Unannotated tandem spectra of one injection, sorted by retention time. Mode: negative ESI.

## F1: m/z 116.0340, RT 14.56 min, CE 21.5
99.924:999 100.925:58

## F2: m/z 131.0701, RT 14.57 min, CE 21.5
85.065:273 87.044:799 99.924:243 113.925:999 131.070:483

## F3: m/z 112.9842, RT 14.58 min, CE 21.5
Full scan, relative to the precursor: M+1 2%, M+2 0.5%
68.994:999 70.411:20 112.984:92

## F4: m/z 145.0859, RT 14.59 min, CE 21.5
83.049:79 99.080:44 99.924:38 100.932:412 101.059:73 101.932:31 115.919:999 116.919:100 116.927:45 145.086:46

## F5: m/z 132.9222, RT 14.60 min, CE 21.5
100.932:62 115.919:999 116.919:43 132.922:210

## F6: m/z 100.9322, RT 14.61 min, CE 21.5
56.032:7 100.932:999

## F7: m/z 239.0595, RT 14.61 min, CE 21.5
50.921:48 195.138:418 201.786:53 223.028:999

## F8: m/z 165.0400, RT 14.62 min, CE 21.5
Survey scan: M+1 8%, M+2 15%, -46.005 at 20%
80.070:50 121.028:238 149.008:999 159.031:49 165.040:912

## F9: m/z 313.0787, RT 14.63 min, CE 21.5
75.007:880 91.021:999 125.850:65 255.233:129 275.109:61

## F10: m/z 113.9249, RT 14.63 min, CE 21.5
59.049:31 68.994:563 69.998:538 86.978:27 97.930:131 113.925:999

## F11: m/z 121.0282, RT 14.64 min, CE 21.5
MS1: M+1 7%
50.053:21 70.000:23 94.028:48 121.028:999

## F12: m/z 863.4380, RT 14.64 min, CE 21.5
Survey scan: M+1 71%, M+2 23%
270.967:51 288.977:43 452.276:55 453.283:44 509.199:81 511.213:293 527.206:94 533.198:49 535.212:99 554.205:65 555.116:63 555.202:999 579.202:318 771.427:474

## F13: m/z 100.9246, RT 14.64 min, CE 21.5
99.924:371 100.925:310 100.932:999 100.966:15

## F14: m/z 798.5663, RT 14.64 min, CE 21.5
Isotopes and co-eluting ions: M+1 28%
80.043:94 241.217:155 242.220:98 255.233:239 279.233:999 288.292:490 289.295:129 711.493:156 714.508:136 738.586:836 798.563:895

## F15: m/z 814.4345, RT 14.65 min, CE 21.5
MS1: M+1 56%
141.959:45 196.894:37 255.233:40 343.791:41 444.903:37 754.386:362 771.400:46 796.425:189 814.433:999

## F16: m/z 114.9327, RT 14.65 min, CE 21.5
68.994:259 97.930:77 99.924:716 114.933:999

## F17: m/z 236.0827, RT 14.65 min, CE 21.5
91.930:135 103.919:305 107.925:166 169.071:112 174.009:285 176.025:955 178.040:999 236.085:175

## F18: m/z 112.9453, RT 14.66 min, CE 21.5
68.994:999

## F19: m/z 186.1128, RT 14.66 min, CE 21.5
52.082:25 53.079:23 83.955:24 125.096:567 142.897:68 143.070:27 158.892:82 179.999:26 186.113:999

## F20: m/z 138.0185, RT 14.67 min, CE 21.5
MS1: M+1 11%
70.045:403 94.124:36 108.020:129 123.970:35 138.018:999

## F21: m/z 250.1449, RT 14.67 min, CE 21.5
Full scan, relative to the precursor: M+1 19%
103.919:33 134.986:46 155.893:27 250.145:999

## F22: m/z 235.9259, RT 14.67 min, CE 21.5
91.930:140 103.919:191 174.009:292 176.024:696 178.040:999 219.243:146

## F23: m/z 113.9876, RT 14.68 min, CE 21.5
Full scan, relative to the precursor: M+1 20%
68.994:999 69.998:771 85.082:30 97.930:143 110.868:32 113.988:178

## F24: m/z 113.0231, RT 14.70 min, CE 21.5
68.994:999

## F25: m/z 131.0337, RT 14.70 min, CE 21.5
69.033:108 85.064:342 87.044:999 94.000:105 99.924:165 113.925:939 131.034:451

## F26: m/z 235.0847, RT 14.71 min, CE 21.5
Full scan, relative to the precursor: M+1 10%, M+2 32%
82.886:193 90.932:475 102.932:216 128.984:268 145.016:999 146.959:592 173.011:410 176.025:254

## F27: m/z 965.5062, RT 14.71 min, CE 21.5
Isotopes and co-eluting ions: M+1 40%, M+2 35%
90.932:122 91.930:135 146.922:417 147.920:231 148.938:55 149.936:999 192.929:204 193.926:924 205.825:39 429.998:38 465.711:42 539.883:47 606.914:40 678.778:39

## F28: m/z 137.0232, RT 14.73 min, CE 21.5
78.014:123 85.946:139 93.033:807 93.105:135 137.024:999

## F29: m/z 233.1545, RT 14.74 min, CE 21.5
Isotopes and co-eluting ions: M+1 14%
83.049:12 97.064:9 131.910:10 159.065:14 165.828:12 187.154:9 188.941:15 233.154:999

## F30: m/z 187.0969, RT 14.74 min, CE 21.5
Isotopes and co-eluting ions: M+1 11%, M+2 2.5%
59.012:19 112.909:16 125.096:539 126.099:40 142.897:51 143.070:33 143.898:56 158.892:46 159.893:65 169.086:27 187.097:999

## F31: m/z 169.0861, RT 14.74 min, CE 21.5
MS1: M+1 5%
71.049:61 97.064:45 125.060:68 125.096:999 169.086:426

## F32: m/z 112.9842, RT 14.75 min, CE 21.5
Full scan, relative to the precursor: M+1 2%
68.994:999 112.984:93

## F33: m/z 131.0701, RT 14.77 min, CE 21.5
69.033:127 85.064:234 87.044:856 99.924:300 113.925:999 125.094:150 131.070:761

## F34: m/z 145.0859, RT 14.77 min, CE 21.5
83.049:124 99.080:51 99.924:53 100.932:352 101.059:127 101.932:41 115.919:999 116.919:117 116.927:34 145.086:109

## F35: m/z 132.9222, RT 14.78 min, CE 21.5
100.932:57 115.919:999 116.920:54 132.922:189

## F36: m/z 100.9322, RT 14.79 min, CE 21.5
99.924:322 100.925:287 100.932:999 101.023:16

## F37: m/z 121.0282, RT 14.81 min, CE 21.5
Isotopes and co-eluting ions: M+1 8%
70.887:58 70.891:106 94.028:44 121.028:999

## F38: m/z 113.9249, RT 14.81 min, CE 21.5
59.049:44 68.994:867 69.998:773 79.105:39 97.930:104 113.925:999

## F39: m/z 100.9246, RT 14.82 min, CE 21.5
53.042:27 64.942:25 85.963:28 100.925:999

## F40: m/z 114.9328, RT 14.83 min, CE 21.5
53.030:27 68.994:250 96.119:31 97.930:109 99.924:643 114.933:999

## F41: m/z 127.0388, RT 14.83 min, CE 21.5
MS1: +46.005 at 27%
83.049:999 113.925:259 127.039:432

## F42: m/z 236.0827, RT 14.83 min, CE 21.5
91.930:327 103.919:244 141.031:103 174.009:348 176.024:964 178.040:999 188.156:105 190.927:166 236.083:316

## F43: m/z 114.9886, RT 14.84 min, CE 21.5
68.994:338 71.049:33 97.930:133 99.924:999

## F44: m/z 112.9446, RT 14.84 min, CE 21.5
68.994:999

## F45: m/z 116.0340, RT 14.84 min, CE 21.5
73.028:56 99.924:999 100.925:44

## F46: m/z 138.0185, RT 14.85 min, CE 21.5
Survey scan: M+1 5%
102.941:27 108.020:110 121.114:35 138.018:999

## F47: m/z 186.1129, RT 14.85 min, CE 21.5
53.002:25 66.045:33 70.043:208 70.047:71 94.091:27 116.896:25 125.096:560 142.095:29 142.897:81 158.892:106 167.034:27 186.113:999

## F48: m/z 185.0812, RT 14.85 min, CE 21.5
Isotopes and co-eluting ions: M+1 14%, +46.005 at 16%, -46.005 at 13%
61.914:95 102.866:110 123.080:113 125.096:245 140.898:486 141.091:999 156.894:748 185.082:720

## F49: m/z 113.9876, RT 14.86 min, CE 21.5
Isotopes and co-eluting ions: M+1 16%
59.049:47 68.994:999 69.998:963 75.100:29 97.930:137 113.988:201

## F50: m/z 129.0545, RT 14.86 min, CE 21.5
58.029:315 85.028:999 99.924:676 101.023:474 129.055:758

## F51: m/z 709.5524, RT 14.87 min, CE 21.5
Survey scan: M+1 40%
241.217:432 288.293:999 438.263:74 709.553:452

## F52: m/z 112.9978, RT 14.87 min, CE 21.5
68.994:999

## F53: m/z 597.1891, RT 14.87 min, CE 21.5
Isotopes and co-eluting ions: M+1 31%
75.010:69 100.932:176 112.985:149 115.919:540 158.975:999 252.019:82 448.960:72 504.675:72

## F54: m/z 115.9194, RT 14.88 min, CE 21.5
99.924:107 115.919:999

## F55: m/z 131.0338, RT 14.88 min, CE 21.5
59.013:104 70.901:101 70.903:125 70.907:404 85.064:311 87.044:742 91.047:94 99.924:219 106.992:88 113.925:999 131.034:418

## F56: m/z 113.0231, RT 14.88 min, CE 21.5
68.994:999

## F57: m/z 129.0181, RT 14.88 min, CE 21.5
82.950:451 85.028:999 99.924:535 127.146:439 129.018:955

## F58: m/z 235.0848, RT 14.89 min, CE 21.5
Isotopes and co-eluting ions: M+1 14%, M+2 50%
72.050:233 90.932:577 102.932:367 106.927:262 128.984:485 145.016:999 146.959:686 173.011:304 178.039:314 184.821:198

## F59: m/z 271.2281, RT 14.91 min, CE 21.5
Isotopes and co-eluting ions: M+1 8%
193.105:30 271.228:999

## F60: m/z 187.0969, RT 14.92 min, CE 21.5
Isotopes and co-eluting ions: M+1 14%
52.953:13 99.924:22 104.950:15 115.919:25 125.096:495 126.099:28 142.897:60 143.898:93 158.892:99 159.893:89 187.097:999

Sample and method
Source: Solanum lycopersicum
MS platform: Thermo Q Exactive Plus Orbitrap
Run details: material: roots; extract: isopropanol/chloroform/methanol lipid extraction; strain: Moneymaker; method: C30 reversed phase, negative mode; treatment: hypoxia (48 h waterlogging)
Data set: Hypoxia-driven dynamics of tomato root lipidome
